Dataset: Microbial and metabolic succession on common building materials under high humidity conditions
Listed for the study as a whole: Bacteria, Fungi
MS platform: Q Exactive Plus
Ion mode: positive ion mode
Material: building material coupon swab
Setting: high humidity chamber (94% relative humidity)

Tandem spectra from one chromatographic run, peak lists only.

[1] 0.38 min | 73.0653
55.0548 (17)
56.0501 (13)
57.0339 (8)
57.9428 (7)
68.0034 (8)
73.0653 (100)

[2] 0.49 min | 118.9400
56.9428 (7)
72.9376 (16)
78.9973 (5)
90.9479 (11)
91.0545 (100)
102.0131 (6)
118.9427 (5)

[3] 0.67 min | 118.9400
56.9428 (4)
72.9377 (21)
78.9973 (4)
90.9480 (17)
91.0545 (100)
97.0079 (4)
102.0133 (4)
118.9428 (5)

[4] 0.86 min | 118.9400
72.9376 (15)
90.9481 (10)
91.0544 (100)
97.0077 (3)
102.0132 (4)

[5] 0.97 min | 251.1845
59.0497 (30)
98.9844 (10)
101.0599 (4)
120.0570 (12)
137.0961 (4)
149.0229 (100)
177.0548 (3)
194.9412 (4)
205.0149 (3)

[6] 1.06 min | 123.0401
56.9654 (5)
68.9826 (27)
70.0131 (4)
79.0182 (9)
86.9930 (100)
87.9936 (9)
88.0234 (3)
105.0033 (68)
106.0040 (6)

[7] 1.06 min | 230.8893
84.9600 (37)
105.0338 (8)
113.9639 (17)
127.1116 (6)
131.0555 (10)
145.0164 (8)
147.0500 (8)
159.0871 (24)
163.0277 (25)
175.0446 (29)
175.0822 (6)
177.0969 (37)
188.9552 (7)
190.9436 (6)
191.0222 (15)
191.0591 (16)
203.1123 (100)
204.1154 (7)
207.0319 (8)
208.9551 (31)
213.0982 (6)
221.1236 (24)

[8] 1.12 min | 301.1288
84.9600 (100)
163.0278 (13)
186.9225 (11)
188.9558 (30)
190.9159 (11)
198.8899 (14)
198.9388 (11)
214.9170 (81)
214.9705 (15)
216.9006 (37)
216.9505 (41)
218.9102 (73)
231.0208 (15)
232.9273 (95)
232.9816 (32)
233.1052 (25)
234.9614 (31)
236.9203 (71)
237.9081 (14)
242.8792 (10)
250.9367 (25)
254.9309 (13)

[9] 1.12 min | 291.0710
84.9601 (65)
174.8998 (47)
186.9219 (20)
192.9099 (31)
202.8946 (35)
204.9316 (15)
205.0748 (12)
214.9169 (100)
216.9507 (13)
220.9051 (45)
221.9078 (16)
230.8893 (30)
231.8926 (12)
232.8901 (11)
232.9276 (91)
235.0089 (13)
245.1063 (12)
248.9001 (57)
249.9025 (21)
250.9387 (14)
263.1166 (13)
272.9043 (11)

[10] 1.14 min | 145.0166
68.9827 (13)
82.0142 (27)
83.0147 (20)
84.0117 (15)
84.9601 (32)
86.9930 (32)
87.9937 (19)
88.9529 (45)
88.9905 (13)
100.0245 (28)
101.0252 (22)
102.0220 (15)
105.0034 (19)
106.0041 (11)
107.0009 (7)
110.0087 (74)
111.0096 (74)
112.0062 (49)
128.0190 (88)
129.0201 (100)
130.0075 (10)
130.0162 (61)

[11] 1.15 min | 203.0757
56.9653 (3)
84.9601 (30)
85.0139 (10)
98.9755 (11)
100.9910 (4)
103.0243 (13)
116.9857 (4)
117.9796 (5)
129.0394 (13)
131.0550 (7)
145.0170 (10)
147.0500 (8)
149.0654 (5)
161.0116 (6)
163.0275 (11)
175.0450 (5)
175.0810 (87)
176.0827 (7)
185.0293 (4)
185.0648 (4)
193.0914 (14)
203.0759 (100)

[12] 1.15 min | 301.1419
84.9600 (71)
145.0172 (10)
158.9276 (10)
186.9221 (22)
190.9155 (8)
197.0795 (6)
198.8900 (11)
214.9170 (100)
214.9712 (13)
216.8998 (33)
216.9498 (41)
218.9097 (44)
232.9270 (87)
232.9811 (25)
233.0174 (7)
233.1056 (12)
234.9103 (7)
234.9614 (13)
236.9203 (41)
250.9379 (20)
260.8900 (11)
301.1396 (89)

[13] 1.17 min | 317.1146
72.0106 (5)
74.0538 (5)
84.9602 (28)
90.0217 (6)
159.9926 (6)
183.1363 (5)
186.9227 (33)
198.9400 (13)
204.9324 (12)
214.9172 (100)
216.9511 (42)
230.8905 (25)
230.9486 (13)
232.9277 (73)
234.9605 (22)
239.8256 (5)
246.9976 (7)
247.1208 (6)
248.9005 (23)
250.9380 (18)

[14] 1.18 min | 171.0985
69.0705 (6)
71.9524 (6)
84.0117 (6)
84.9601 (100)
88.9529 (52)
88.9905 (3)
102.0221 (10)
102.9704 (6)
106.9631 (4)
109.9588 (8)
112.0063 (49)
112.9908 (4)
125.9862 (7)
129.0203 (4)
129.9796 (3)
130.0164 (72)
130.9658 (5)
131.0016 (4)
131.0188 (20)
148.0268 (5)
149.0292 (5)
171.0988 (65)

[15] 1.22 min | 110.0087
56.9655 (100)
70.0131 (32)
79.0183 (97)
87.0044 (9)
88.0234 (49)

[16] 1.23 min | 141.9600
56.9654 (8)
72.9377 (5)
82.0142 (88)
83.0147 (26)
84.0118 (13)
84.9598 (4)
88.9530 (19)
95.0858 (8)
100.0246 (100)
101.0252 (17)
102.0134 (3)
102.0222 (12)
113.9637 (31)
118.0350 (11)

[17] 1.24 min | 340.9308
60.0208 (4)
66.0639 (5)
79.9557 (5)
84.9601 (6)
90.0239 (5)
90.9769 (100)
113.9366 (7)
141.8854 (5)
148.8146 (5)
186.9227 (7)
204.9569 (41)
206.9041 (5)
214.9170 (55)
232.9270 (59)
250.9366 (7)

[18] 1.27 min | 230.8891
84.9600 (40)
90.0246 (8)
111.0443 (7)
145.0166 (11)
149.0658 (8)
157.1911 (7)
163.0278 (11)
174.8070 (8)
175.0454 (13)
177.0967 (16)
189.0433 (10)
190.9448 (13)
191.0586 (8)
203.1127 (100)
208.9556 (42)
221.1241 (16)

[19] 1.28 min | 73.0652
56.9655 (100)
73.0653 (10)

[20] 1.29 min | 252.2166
84.9600 (17)
120.0563 (5)
149.0231 (10)
186.9224 (7)
187.9265 (8)
198.9395 (27)
206.9260 (3)
215.9201 (19)
216.9170 (10)
216.9499 (100)
232.9273 (3)
233.9304 (18)
234.9229 (16)
234.9602 (59)

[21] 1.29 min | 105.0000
56.9655 (10)
60.0814 (23)
68.9827 (87)
69.9833 (6)
86.9930 (100)
87.9937 (7)
105.0033 (37)

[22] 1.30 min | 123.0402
56.9655 (5)
68.9827 (28)
70.0131 (4)
79.0183 (11)
86.9930 (100)
87.9937 (9)
88.0234 (4)
105.0034 (68)
106.0040 (6)

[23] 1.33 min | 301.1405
84.9601 (19)
101.8764 (4)
108.0179 (4)
110.1075 (4)
111.1514 (4)
113.9361 (6)
186.9223 (6)
187.2054 (5)
214.9176 (51)
232.9273 (36)
236.9210 (7)
245.0793 (9)
250.9385 (6)
301.1393 (100)

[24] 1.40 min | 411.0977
143.0184 (37)
144.0208 (3)
155.0188 (12)
161.0295 (8)
167.0186 (10)
185.0287 (20)
189.0236 (15)
203.0398 (9)
227.0397 (39)
228.0413 (9)
231.0349 (4)
245.0499 (100)
246.0527 (14)
249.0453 (3)
263.0597 (15)
291.0551 (4)

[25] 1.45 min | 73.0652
55.0548 (30)
56.0501 (10)
56.9655 (100)
58.2735 (6)
68.5454 (6)
73.0653 (69)

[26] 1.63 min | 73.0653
55.0550 (14)
62.7590 (17)
73.0655 (100)

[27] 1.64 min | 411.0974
90.0262 (4)
143.0187 (36)
155.0189 (8)
158.9964 (7)
161.0297 (8)
167.0182 (5)
169.0359 (4)
176.7990 (5)
185.0295 (29)
189.0243 (10)
203.0527 (17)
209.8521 (6)
227.0390 (46)
231.0836 (19)
245.0500 (100)
246.0523 (10)
263.0605 (10)

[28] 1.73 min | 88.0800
56.9655 (31)
60.0812 (4)
70.0657 (26)
72.0449 (23)
88.0760 (100)

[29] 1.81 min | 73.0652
50.6381 (7)
51.4945 (8)
55.0549 (22)
64.5017 (9)
73.0652 (100)

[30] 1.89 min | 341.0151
98.9754 (10)
132.9583 (22)
144.9807 (8)
158.9963 (7)
160.9755 (6)
234.9899 (18)
237.0058 (21)
251.9646 (6)
255.0152 (100)
256.0190 (6)

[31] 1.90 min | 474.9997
85.0287 (6)
132.9582 (6)
174.9682 (89)
176.9480 (7)
184.9528 (6)
186.9687 (33)
200.9472 (43)
202.9629 (6)
211.9405 (7)
218.9579 (100)
229.9502 (8)
230.9583 (6)
243.9290 (30)
244.9740 (7)
246.9536 (17)
261.9405 (36)
262.9467 (44)
270.9532 (8)
334.2116 (5)
350.9717 (6)
455.7338 (6)
470.4614 (5)

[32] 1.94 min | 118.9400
72.9377 (6)
91.0546 (100)

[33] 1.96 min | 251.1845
59.0498 (39)
95.0858 (4)
98.9846 (6)
101.0596 (5)
120.0569 (20)
148.9897 (4)
149.0228 (100)
150.0260 (4)
162.1003 (3)
163.0746 (3)
164.9844 (15)
177.0534 (3)
233.1889 (3)

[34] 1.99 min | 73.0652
50.1974 (6)
50.6383 (8)
51.9232 (7)
52.2320 (7)
52.4631 (8)
55.0549 (28)
56.0500 (12)
64.0397 (7)
73.0653 (100)

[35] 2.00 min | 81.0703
79.0546 (59)
81.0702 (100)

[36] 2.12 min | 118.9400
56.9428 (4)
72.9376 (12)
78.9977 (3)
90.9481 (9)
91.0545 (100)
101.0598 (8)
118.9428 (3)

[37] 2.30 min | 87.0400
56.9653 (60)
59.0497 (52)
60.0812 (13)
70.0657 (100)

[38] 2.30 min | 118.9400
56.9428 (3)
72.9377 (19)
78.9974 (6)
90.9481 (13)
91.0545 (100)
97.0079 (3)
102.0132 (7)
118.9428 (7)

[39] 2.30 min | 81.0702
79.0547 (54)
81.0703 (100)

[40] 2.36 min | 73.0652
55.0550 (23)
59.3111 (10)
64.8617 (8)
73.0655 (100)

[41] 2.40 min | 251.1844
59.0498 (33)
73.0653 (3)
98.9844 (6)
101.0596 (4)
120.0572 (16)
149.0230 (100)
150.0267 (5)
164.9843 (4)

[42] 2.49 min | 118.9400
72.9375 (8)
91.0545 (100)

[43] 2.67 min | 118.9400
72.9375 (7)
90.9482 (6)
91.0545 (100)

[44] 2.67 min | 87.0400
56.9654 (16)
58.0658 (16)
59.0498 (24)
70.0656 (100)

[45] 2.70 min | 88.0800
56.9654 (7)
61.0290 (6)
70.0656 (24)
72.0450 (21)
88.0760 (100)

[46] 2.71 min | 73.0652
52.8812 (5)
53.6298 (6)
55.0549 (40)
60.2644 (6)
73.0654 (100)

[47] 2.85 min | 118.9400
56.9428 (3)
72.9378 (9)
78.9975 (5)
90.9480 (8)
91.0545 (100)
102.0131 (7)

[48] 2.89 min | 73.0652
55.0550 (22)
60.1445 (15)
73.0652 (100)

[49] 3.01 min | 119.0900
72.9377 (18)
78.9975 (4)
90.9480 (13)
91.0545 (100)
92.0583 (4)
97.0083 (3)
102.0131 (4)

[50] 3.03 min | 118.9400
72.9376 (13)
78.9974 (3)
90.9481 (6)
91.0545 (100)
100.1122 (3)

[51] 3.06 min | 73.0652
55.0548 (16)
56.0504 (10)
60.2640 (13)
70.9156 (11)
73.0654 (100)

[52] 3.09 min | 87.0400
56.9654 (26)
59.0497 (19)
70.0655 (100)
72.9374 (13)

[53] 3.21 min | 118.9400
56.9428 (5)
72.9377 (17)
78.9974 (6)
90.9479 (13)
91.0545 (100)
102.0132 (3)
118.9430 (6)

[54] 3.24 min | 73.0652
53.8835 (13)
55.0548 (29)
55.1182 (15)
55.6503 (14)
73.0654 (100)

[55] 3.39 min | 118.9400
56.9429 (4)
72.9376 (25)
78.9976 (4)
90.9481 (13)
91.0545 (100)
102.0132 (3)
118.9430 (8)

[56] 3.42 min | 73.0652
50.6379 (6)
51.7602 (4)
55.0548 (30)
56.0501 (8)
59.9160 (5)
73.0652 (100)

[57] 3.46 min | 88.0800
56.9652 (8)
59.9411 (4)
70.0657 (24)
72.0449 (24)
88.0761 (100)

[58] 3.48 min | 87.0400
56.9653 (65)
59.0497 (22)
70.0656 (100)

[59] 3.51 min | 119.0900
56.9429 (6)
72.9376 (26)
78.9974 (4)
90.9480 (17)
91.0546 (100)
97.0080 (3)
102.0133 (7)

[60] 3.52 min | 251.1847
59.0498 (37)
98.9843 (4)
101.0597 (6)
112.1452 (3)
120.0570 (19)
146.1356 (3)
148.8142 (4)
149.0229 (100)
177.0547 (6)
194.9407 (4)
206.2329 (4)

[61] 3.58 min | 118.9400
56.9429 (3)
72.9375 (12)
78.9974 (4)
90.9480 (10)
91.0545 (100)

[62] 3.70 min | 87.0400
56.9654 (30)
59.0498 (16)
60.0814 (15)
70.0657 (100)

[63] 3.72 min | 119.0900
56.9427 (6)
72.9375 (15)
78.9974 (7)
90.9481 (10)
91.0544 (100)
97.0077 (7)
102.0133 (4)
